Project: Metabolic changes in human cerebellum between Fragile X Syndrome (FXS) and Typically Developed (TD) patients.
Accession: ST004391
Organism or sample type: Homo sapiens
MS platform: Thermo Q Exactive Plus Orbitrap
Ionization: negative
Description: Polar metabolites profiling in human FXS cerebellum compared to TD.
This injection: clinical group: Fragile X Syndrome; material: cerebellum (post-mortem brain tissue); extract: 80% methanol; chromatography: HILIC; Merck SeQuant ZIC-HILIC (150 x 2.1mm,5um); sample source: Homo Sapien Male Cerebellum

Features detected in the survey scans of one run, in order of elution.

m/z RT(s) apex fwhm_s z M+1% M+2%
225.089 257 2.5e4 7 - - -
183.138 257 2.5e4 9 - - -
164.082 257 2.1e4 6 - - -
255.100 257 1.8e4 12 - - -
101.034 257 1.7e4 7 - - -
120.065 259 1.1e5 69 - - -
150.066 259 1.1e5 7 - - -
186.078 259 9.2e4 12 - - -
130.040 259 8.8e4 10 - - -
121.051 259 8.7e4 9 - - -
133.051 259 7.9e4 7 - - -
147.067 259 7.1e4 10 - - -
138.066 259 6.8e4 9 - - -
107.024 259 6.0e4 12 - - -
162.066 259 6.0e4 7 - - -
189.077 259 5.7e4 10 - - -
111.055 259 5.6e4 9 - - -
198.078 259 5.6e4 7 - - -
175.062 259 5.4e4 10 - - -
149.046 259 5.0e4 7 - - -
172.062 259 4.5e4 9 - - -
144.056 259 4.3e4 10 - - -
108.055 259 3.7e4 7 - - -
165.077 259 3.5e4 9 - - -
152.046 259 3.3e4 6 - - -
166.061 259 3.2e4 7 - - -
104.016 259 3.0e4 7 - - -
164.046 259 2.7e4 6 - - -
160.051 259 2.7e4 9 - - -
100.003 259 2.6e4 16 - - -
133.059 259 2.5e4 6 - - -
139.050 259 2.4e4 12 - - -
210.078 259 2.4e4 10 - - -
160.061 259 1.9e4 7 - - -
138.030 259 1.8e4 7 - - -
197.154 259 1.8e4 31 - - -
182.931 259 1.8e4 7 - - -
179.906 259 1.7e4 10 - - -
708.350 260 5.2e4 18 1 36 -
122.024 260 3.2e4 63 - - -
717.694 260 3.1e4 10 - - -
138.019 260 1.8e4 13 - - -
129.018 260 1.6e4 6 - - -
709.018 262 3.2e4 19 - - -
151.984 262 2.1e4 6 - - -
133.065 262 2.0e4 12 - - -
150.001 262 2.0e4 15 - - -
116.034 262 1.9e4 23 - - -
199.850 262 1.7e4 10 - - -
136.918 262 1.6e4 19 - - -
131.035 263 3.2e4 6 - - -
132.011 263 3.0e4 9 - - -
116.923 263 2.9e4 6 - - -
396.146 263 2.3e4 231 - - -
110.975 264 3.1e4 67 - - -
124.000 264 2.3e4 18 - - -
219.991 264 2.3e4 10 - - -
115.050 264 1.9e4 10 - - -
200.173 264 1.6e4 6 - - -
718.028 266 2.7e4 13 - - -
213.149 266 2.6e4 98 - - -
159.918 266 2.3e4 9 - - -
111.044 266 1.9e4 23 - - -
164.954 266 1.9e4 12 - - -
199.061 266 1.7e4 7 - - -
200.895 266 1.6e4 9 - - -
101.060 267 1.3e5 12 - - -
152.071 267 2.3e4 35 - - -
146.060 267 2.1e4 18 - - -
233.972 267 1.9e4 12 - - -
82.960 267 1.7e4 16 - - -
196.902 267 1.7e4 9 - - -
201.113 267 1.7e4 20 - - -
136.039 267 1.6e4 6 - - -
90.932 269 1.2e5 127 - - -
134.046 269 8.1e4 15 - - -
708.684 269 5.5e4 16 - - -
319.030 269 2.8e4 18 - - -
717.694 270 3.7e4 6 - - -
183.138 270 2.2e4 25 - - -
183.102 270 2.1e4 12 - - -
129.018 270 2.0e4 22 - - -
138.019 270 1.8e4 10 - - -
131.035 272 1.0e5 4 - - -
281.099 272 8.3e4 18 - - -
216.089 272 3.4e4 6 - - -
164.082 272 3.3e4 6 - - -
204.913 272 3.0e4 151 - - -
119.024 272 2.5e4 7 - - -
138.030 272 2.2e4 6 - - -
131.070 273 2.6e4 13 - - -
99.044 273 2.5e4 29 - - -
240.085 273 2.2e4 7 - - -
96.976 273 1.7e4 13 - - -
101.034 275 1.7e4 12 - - -
213.143 275 1.7e4 9 - - -
170.081 276 2.4e4 60 - - -
150.001 276 1.9e4 12 - - -
217.853 276 1.8e4 18 - - -
74.989 276 1.6e4 7 - - -
